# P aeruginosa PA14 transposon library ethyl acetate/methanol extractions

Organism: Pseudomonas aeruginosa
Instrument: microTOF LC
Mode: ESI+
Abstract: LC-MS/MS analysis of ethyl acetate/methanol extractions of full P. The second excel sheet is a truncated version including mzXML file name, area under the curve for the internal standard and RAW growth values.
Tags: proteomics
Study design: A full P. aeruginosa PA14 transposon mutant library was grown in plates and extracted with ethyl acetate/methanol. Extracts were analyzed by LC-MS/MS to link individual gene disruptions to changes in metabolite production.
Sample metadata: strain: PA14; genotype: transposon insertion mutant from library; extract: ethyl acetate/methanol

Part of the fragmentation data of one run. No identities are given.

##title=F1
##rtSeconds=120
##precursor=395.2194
70.066 Th / 178
86.096 Th / 118
110.072 Th / 999
124.057 Th / 75
138.067 Th / 122
155.091 Th / 698
156.087 Th / 73
165.100 Th / 88
176.081 Th / 75
183.092 Th / 88
187.046 Th / 77
191.097 Th / 73
203.087 Th / 103
208.108 Th / 99
217.116 Th / 576
221.114 Th / 103
228.138 Th / 82
235.113 Th / 88
248.124 Th / 183
250.093 Th / 142
266.124 Th / 584
267.121 Th / 155
273.087 Th / 88
274.162 Th / 86
339.203 Th / 129
345.158 Th / 82
363.182 Th / 118
372.108 Th / 86
//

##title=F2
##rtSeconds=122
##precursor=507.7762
70.066 Th / 87
110.072 Th / 260
155.092 Th / 123
159.089 Th / 121
166.060 Th / 85
180.111 Th / 67
181.102 Th / 100
191.083 Th / 135
208.105 Th / 85
209.094 Th / 166
217.118 Th / 999
218.117 Th / 85
235.117 Th / 95
237.116 Th / 75
266.124 Th / 425
314.170 Th / 583
318.155 Th / 92
322.177 Th / 85
328.178 Th / 78
345.167 Th / 215
346.151 Th / 170
363.180 Th / 397
446.216 Th / 75
473.231 Th / 119
474.211 Th / 255
475.226 Th / 81
491.240 Th / 104
492.231 Th / 75
//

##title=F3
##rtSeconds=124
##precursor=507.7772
70.065 Th / 118
110.073 Th / 249
155.098 Th / 139
181.102 Th / 115
191.081 Th / 243
207.125 Th / 119
208.105 Th / 136
209.096 Th / 118
213.122 Th / 101
217.119 Th / 773
235.122 Th / 160
246.122 Th / 120
249.096 Th / 122
266.130 Th / 181
276.097 Th / 104
296.163 Th / 113
300.141 Th / 145
314.170 Th / 999
315.181 Th / 119
328.182 Th / 137
345.166 Th / 251
346.150 Th / 228
363.178 Th / 317
446.215 Th / 178
473.226 Th / 184
474.211 Th / 326
475.212 Th / 113
491.234 Th / 139
//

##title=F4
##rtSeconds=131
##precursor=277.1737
70.067 Th / 493
71.070 Th / 202
72.056 Th / 110
84.045 Th / 241
86.097 Th / 477
98.068 Th / 73
100.070 Th / 78
101.075 Th / 69
130.050 Th / 117
136.106 Th / 66
137.069 Th / 121
140.144 Th / 64
143.133 Th / 73
147.076 Th / 298
149.080 Th / 62
152.081 Th / 85
169.134 Th / 424
183.080 Th / 69
183.149 Th / 999
184.151 Th / 71
194.141 Th / 176
196.061 Th / 78
197.125 Th / 144
211.146 Th / 399
227.099 Th / 66
228.100 Th / 64
244.133 Th / 211
265.210 Th / 89
//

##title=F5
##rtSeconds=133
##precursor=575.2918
70.070 Th / 76
110.075 Th / 78
115.093 Th / 95
120.081 Th / 304
126.056 Th / 75
195.111 Th / 89
198.119 Th / 253
209.084 Th / 114
213.119 Th / 69
216.095 Th / 160
217.131 Th / 904
218.135 Th / 155
226.120 Th / 304
234.112 Th / 91
245.131 Th / 455
263.105 Th / 84
305.175 Th / 73
313.135 Th / 71
314.136 Th / 106
323.168 Th / 129
324.179 Th / 104
331.162 Th / 518
333.171 Th / 71
341.180 Th / 119
343.178 Th / 80
428.220 Th / 999
429.215 Th / 212
558.296 Th / 106
//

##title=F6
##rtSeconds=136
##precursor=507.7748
70.068 Th / 205
111.083 Th / 198
136.002 Th / 175
155.091 Th / 205
169.088 Th / 186
191.085 Th / 220
207.122 Th / 198
209.089 Th / 213
217.121 Th / 520
218.113 Th / 353
221.098 Th / 232
229.153 Th / 228
235.120 Th / 323
238.118 Th / 175
244.164 Th / 228
266.126 Th / 452
267.121 Th / 179
286.127 Th / 201
314.168 Th / 999
328.692 Th / 228
345.166 Th / 505
346.155 Th / 505
363.177 Th / 414
446.206 Th / 285
473.227 Th / 338
474.220 Th / 403
476.271 Th / 251
491.245 Th / 315
//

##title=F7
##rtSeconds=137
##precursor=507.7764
110.071 Th / 137
182.104 Th / 198
199.109 Th / 187
207.099 Th / 179
208.108 Th / 140
215.139 Th / 132
217.118 Th / 999
224.103 Th / 132
237.119 Th / 145
246.131 Th / 142
249.095 Th / 337
266.121 Th / 258
267.137 Th / 155
283.142 Th / 119
296.174 Th / 153
314.175 Th / 509
315.164 Th / 148
328.178 Th / 311
328.685 Th / 119
345.163 Th / 224
346.150 Th / 200
363.179 Th / 293
425.212 Th / 140
446.214 Th / 137
465.192 Th / 153
474.216 Th / 195
476.248 Th / 166
491.246 Th / 174
//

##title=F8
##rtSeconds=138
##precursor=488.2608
70.068 Th / 125
98.060 Th / 94
120.080 Th / 338
130.048 Th / 114
147.073 Th / 314
166.085 Th / 57
183.149 Th / 71
185.133 Th / 72
189.144 Th / 62
195.121 Th / 109
199.125 Th / 55
209.050 Th / 54
211.141 Th / 136
213.118 Th / 54
217.132 Th / 674
218.139 Th / 91
224.065 Th / 62
227.098 Th / 153
233.137 Th / 88
244.128 Th / 999
245.124 Th / 637
246.129 Th / 137
261.128 Th / 86
341.182 Th / 910
342.187 Th / 231
354.840 Th / 68
375.184 Th / 71
386.708 Th / 72
//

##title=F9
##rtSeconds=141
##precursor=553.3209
86.097 Th / 123
167.083 Th / 93
169.138 Th / 62
183.146 Th / 271
184.106 Th / 75
211.140 Th / 180
212.104 Th / 383
229.154 Th / 999
230.114 Th / 629
231.117 Th / 66
239.151 Th / 114
244.128 Th / 315
245.123 Th / 218
264.138 Th / 66
265.109 Th / 64
267.133 Th / 88
309.156 Th / 139
314.094 Th / 112
325.189 Th / 280
326.194 Th / 84
329.185 Th / 62
339.235 Th / 70
343.201 Th / 205
367.157 Th / 62
419.162 Th / 62
440.249 Th / 134
441.259 Th / 75
553.328 Th / 110
//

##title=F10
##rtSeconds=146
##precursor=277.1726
70.067 Th / 358
86.097 Th / 376
87.103 Th / 93
98.062 Th / 218
110.024 Th / 85
122.058 Th / 143
125.072 Th / 255
139.085 Th / 130
150.052 Th / 120
166.999 Th / 95
167.082 Th / 999
175.066 Th / 138
177.071 Th / 98
183.147 Th / 421
184.107 Th / 486
193.136 Th / 98
194.137 Th / 95
195.079 Th / 330
196.064 Th / 163
198.069 Th / 88
211.142 Th / 330
212.102 Th / 816
213.103 Th / 148
214.112 Th / 100
229.151 Th / 451
234.156 Th / 173
238.155 Th / 178
239.139 Th / 488
//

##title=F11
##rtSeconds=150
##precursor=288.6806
86.098 Th / 60
95.063 Th / 47
110.073 Th / 999
113.983 Th / 42
116.071 Th / 80
120.078 Th / 55
136.084 Th / 60
138.067 Th / 44
146.145 Th / 47
155.093 Th / 44
161.109 Th / 51
175.074 Th / 73
178.137 Th / 326
206.129 Th / 44
223.160 Th / 409
224.191 Th / 64
226.149 Th / 75
245.144 Th / 82
246.106 Th / 47
251.148 Th / 73
253.105 Th / 69
//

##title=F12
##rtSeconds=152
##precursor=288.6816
70.069 Th / 173
83.062 Th / 125
93.045 Th / 65
95.060 Th / 100
98.060 Th / 45
110.072 Th / 999
116.075 Th / 65
117.080 Th / 47
120.078 Th / 57
138.069 Th / 53
143.094 Th / 70
150.101 Th / 58
174.047 Th / 61
177.070 Th / 61
178.133 Th / 653
183.143 Th / 58
188.119 Th / 53
202.041 Th / 48
206.125 Th / 83
207.064 Th / 50
207.137 Th / 48
223.155 Th / 409
224.158 Th / 71
233.146 Th / 78
235.083 Th / 55
245.137 Th / 50
251.151 Th / 284
252.153 Th / 53
//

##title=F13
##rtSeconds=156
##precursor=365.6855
70.068 Th / 60
84.043 Th / 58
94.069 Th / 63
129.102 Th / 70
130.090 Th / 88
141.885 Th / 69
147.111 Th / 115
148.081 Th / 70
167.082 Th / 999
168.084 Th / 91
169.088 Th / 48
184.076 Th / 48
197.053 Th / 52
205.115 Th / 57
215.074 Th / 45
217.135 Th / 235
226.155 Th / 118
227.132 Th / 48
244.164 Th / 557
245.164 Th / 78
246.057 Th / 49
247.118 Th / 55
254.131 Th / 45
264.132 Th / 78
276.108 Th / 46
283.174 Th / 54
309.166 Th / 51
355.141 Th / 54
//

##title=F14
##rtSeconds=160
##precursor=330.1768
70.067 Th / 138
84.046 Th / 63
109.077 Th / 61
118.079 Th / 63
120.082 Th / 394
121.086 Th / 102
137.071 Th / 76
141.105 Th / 489
151.087 Th / 89
169.097 Th / 999
170.077 Th / 70
172.110 Th / 83
177.087 Th / 78
183.117 Th / 104
186.062 Th / 66
199.110 Th / 336
200.121 Th / 70
217.136 Th / 390
220.104 Th / 61
225.125 Th / 82
227.107 Th / 161
229.122 Th / 64
245.129 Th / 343
270.159 Th / 292
280.168 Th / 173
298.152 Th / 438
299.159 Th / 146
316.161 Th / 80
//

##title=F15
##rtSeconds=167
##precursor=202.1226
115.054 Th / 75
116.061 Th / 39
130.065 Th / 118
133.075 Th / 55
144.075 Th / 92
145.049 Th / 45
146.060 Th / 71
153.052 Th / 55
158.064 Th / 49
159.070 Th / 999
160.070 Th / 414
173.082 Th / 75
174.081 Th / 45
175.058 Th / 41
179.061 Th / 51
202.120 Th / 622
//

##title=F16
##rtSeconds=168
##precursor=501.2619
70.067 Th / 152
127.090 Th / 125
133.060 Th / 148
136.075 Th / 354
155.083 Th / 374
183.150 Th / 295
184.075 Th / 226
211.148 Th / 117
213.087 Th / 627
217.137 Th / 155
229.098 Th / 221
230.113 Th / 999
231.123 Th / 173
233.127 Th / 370
240.175 Th / 189
245.131 Th / 266
252.131 Th / 189
261.124 Th / 329
269.162 Th / 125
270.156 Th / 119
301.192 Th / 239
302.160 Th / 216
337.223 Th / 450
365.220 Th / 154
390.186 Th / 117
399.196 Th / 151
400.211 Th / 138
484.294 Th / 180
//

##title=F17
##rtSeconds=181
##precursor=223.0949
121.037 Th / 41
129.040 Th / 59
152.052 Th / 78
153.044 Th / 72
165.010 Th / 80
171.046 Th / 94
175.032 Th / 51
179.062 Th / 999
180.064 Th / 88
181.079 Th / 45
197.071 Th / 129
207.056 Th / 405
214.952 Th / 67
//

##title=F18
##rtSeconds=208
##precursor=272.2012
130.062 Th / 72
144.041 Th / 72
159.068 Th / 315
172.072 Th / 77
173.082 Th / 72
174.089 Th / 69
175.066 Th / 85
184.074 Th / 225
185.085 Th / 254
189.065 Th / 85
198.092 Th / 111
248.934 Th / 114
270.188 Th / 586
272.198 Th / 999
//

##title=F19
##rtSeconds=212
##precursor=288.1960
135.067 Th / 104
144.041 Th / 61
146.060 Th / 83
147.068 Th / 93
158.056 Th / 120
159.071 Th / 405
160.072 Th / 85
162.051 Th / 80
172.077 Th / 101
175.060 Th / 176
176.076 Th / 85
176.935 Th / 80
183.074 Th / 83
184.074 Th / 210
185.081 Th / 120
186.081 Th / 104
188.062 Th / 88
189.077 Th / 88
198.092 Th / 170
199.098 Th / 67
214.121 Th / 59
224.113 Th / 93
234.947 Th / 64
263.948 Th / 72
270.186 Th / 309
272.158 Th / 88
286.176 Th / 370
288.196 Th / 999
//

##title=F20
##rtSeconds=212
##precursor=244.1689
147.071 Th / 44
159.070 Th / 438
160.077 Th / 44
167.921 Th / 77
172.076 Th / 380
173.068 Th / 99
175.058 Th / 60
178.115 Th / 53
184.072 Th / 199
185.081 Th / 88
186.088 Th / 115
200.098 Th / 64
212.920 Th / 77
242.163 Th / 51
244.171 Th / 999
//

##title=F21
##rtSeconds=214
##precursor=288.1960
132.091 Th / 86
147.067 Th / 66
158.063 Th / 84
159.070 Th / 397
160.078 Th / 56
162.051 Th / 118
168.078 Th / 60
171.066 Th / 99
172.079 Th / 56
173.081 Th / 116
175.065 Th / 191
176.067 Th / 92
184.074 Th / 255
185.081 Th / 73
186.084 Th / 105
189.069 Th / 84
198.096 Th / 81
199.096 Th / 69
200.062 Th / 75
210.092 Th / 71
217.069 Th / 66
223.150 Th / 73
236.934 Th / 71
263.958 Th / 75
270.184 Th / 251
271.183 Th / 204
286.180 Th / 442
288.194 Th / 999
//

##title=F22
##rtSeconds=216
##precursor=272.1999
118.061 Th / 59
120.050 Th / 61
146.053 Th / 74
148.039 Th / 70
156.071 Th / 72
157.084 Th / 48
159.069 Th / 578
160.074 Th / 83
161.080 Th / 50
168.087 Th / 70
170.068 Th / 70
171.058 Th / 72
172.077 Th / 565
173.084 Th / 212
175.058 Th / 70
176.071 Th / 55
183.153 Th / 76
184.075 Th / 319
185.083 Th / 489
186.082 Th / 146
187.090 Th / 61
188.094 Th / 57
198.093 Th / 68
199.094 Th / 63
207.046 Th / 79
222.941 Th / 63
270.186 Th / 397
272.201 Th / 999
//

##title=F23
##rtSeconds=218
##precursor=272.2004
146.068 Th / 33
155.077 Th / 43
159.069 Th / 254
160.073 Th / 61
161.071 Th / 52
162.060 Th / 32
168.082 Th / 57
170.063 Th / 45
172.077 Th / 216
173.079 Th / 143
174.061 Th / 66
175.058 Th / 130
176.067 Th / 45
184.073 Th / 294
185.082 Th / 168
186.087 Th / 166
186.994 Th / 33
187.098 Th / 40
189.074 Th / 33
198.103 Th / 123
200.107 Th / 103
202.086 Th / 57
212.112 Th / 68
224.972 Th / 37
234.937 Th / 50
270.189 Th / 574
272.200 Th / 999
//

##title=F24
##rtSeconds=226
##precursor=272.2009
130.059 Th / 39
146.060 Th / 60
158.052 Th / 24
159.068 Th / 460
160.073 Th / 84
167.072 Th / 24
168.083 Th / 55
172.076 Th / 350
173.085 Th / 54
174.056 Th / 38
175.068 Th / 24
176.071 Th / 32
184.077 Th / 367
185.082 Th / 115
186.095 Th / 98
187.090 Th / 29
188.059 Th / 44
198.090 Th / 23
206.020 Th / 39
212.121 Th / 29
216.104 Th / 31
238.290 Th / 27
245.118 Th / 24
255.117 Th / 40
270.185 Th / 507
272.199 Th / 999
//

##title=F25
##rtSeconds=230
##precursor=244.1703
130.062 Th / 20
143.888 Th / 20
144.055 Th / 15
145.059 Th / 16
158.063 Th / 30
159.068 Th / 486
160.072 Th / 42
163.108 Th / 14
168.082 Th / 15
169.082 Th / 24
172.075 Th / 286
173.079 Th / 64
174.089 Th / 19
175.063 Th / 100
177.036 Th / 21
183.068 Th / 34
184.076 Th / 410
185.082 Th / 401
186.086 Th / 130
187.100 Th / 33
193.038 Th / 14
198.093 Th / 47
200.098 Th / 22
205.014 Th / 15
233.931 Th / 17
239.166 Th / 15
242.154 Th / 356
244.169 Th / 999
//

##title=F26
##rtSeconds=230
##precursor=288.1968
146.058 Th / 79
147.066 Th / 49
158.063 Th / 85
159.066 Th / 160
160.077 Th / 30
162.050 Th / 113
172.081 Th / 45
173.079 Th / 27
175.062 Th / 214
176.060 Th / 39
183.063 Th / 115
184.072 Th / 152
185.080 Th / 44
186.057 Th / 51
188.069 Th / 47
189.078 Th / 33
198.088 Th / 127
198.891 Th / 26
199.098 Th / 27
200.079 Th / 47
212.105 Th / 57
215.092 Th / 32
226.121 Th / 33
244.170 Th / 29
268.148 Th / 33
270.175 Th / 41
286.180 Th / 359
288.197 Th / 999
//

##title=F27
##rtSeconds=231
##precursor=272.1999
144.041 Th / 29
145.059 Th / 56
147.069 Th / 24
153.067 Th / 33
158.060 Th / 32
159.066 Th / 478
160.065 Th / 37
162.060 Th / 52
167.071 Th / 22
172.074 Th / 169
173.078 Th / 97
175.063 Th / 45
177.045 Th / 23
178.052 Th / 46
183.066 Th / 24
184.075 Th / 360
185.080 Th / 394
186.087 Th / 58
188.061 Th / 36
189.082 Th / 23
197.087 Th / 31
198.093 Th / 50
200.105 Th / 25
213.078 Th / 28
242.103 Th / 34
262.314 Th / 30
270.182 Th / 404
272.201 Th / 999
//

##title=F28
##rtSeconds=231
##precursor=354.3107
84.042 Th / 244
101.004 Th / 68
152.091 Th / 75
160.077 Th / 119
169.097 Th / 999
170.100 Th / 101
264.911 Th / 68
266.938 Th / 72
312.943 Th / 97
313.145 Th / 101
354.312 Th / 176
//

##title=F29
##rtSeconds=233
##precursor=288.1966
120.043 Th / 42
129.076 Th / 45
130.066 Th / 28
147.071 Th / 32
156.081 Th / 53
158.060 Th / 73
159.068 Th / 308
162.059 Th / 73
167.022 Th / 34
167.075 Th / 28
172.076 Th / 72
174.050 Th / 42
175.061 Th / 147
176.061 Th / 83
177.048 Th / 54
183.067 Th / 150
184.074 Th / 102
186.085 Th / 133
188.072 Th / 46
189.078 Th / 47
191.051 Th / 40
198.093 Th / 199
199.096 Th / 70
210.222 Th / 33
212.102 Th / 30
270.183 Th / 54
286.180 Th / 304
288.196 Th / 999
//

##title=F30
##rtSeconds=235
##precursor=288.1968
104.050 Th / 27
120.043 Th / 36
131.068 Th / 45
146.062 Th / 109
147.069 Th / 49
159.069 Th / 127
160.070 Th / 105
161.930 Th / 30
162.052 Th / 57
168.045 Th / 28
172.075 Th / 85
175.062 Th / 197
176.071 Th / 33
183.069 Th / 40
184.076 Th / 181
185.081 Th / 42
186.072 Th / 39
188.081 Th / 32
198.092 Th / 184
199.095 Th / 39
201.067 Th / 40
214.122 Th / 31
226.124 Th / 30
240.141 Th / 57
267.054 Th / 27
270.177 Th / 42
286.176 Th / 253
288.198 Th / 999
//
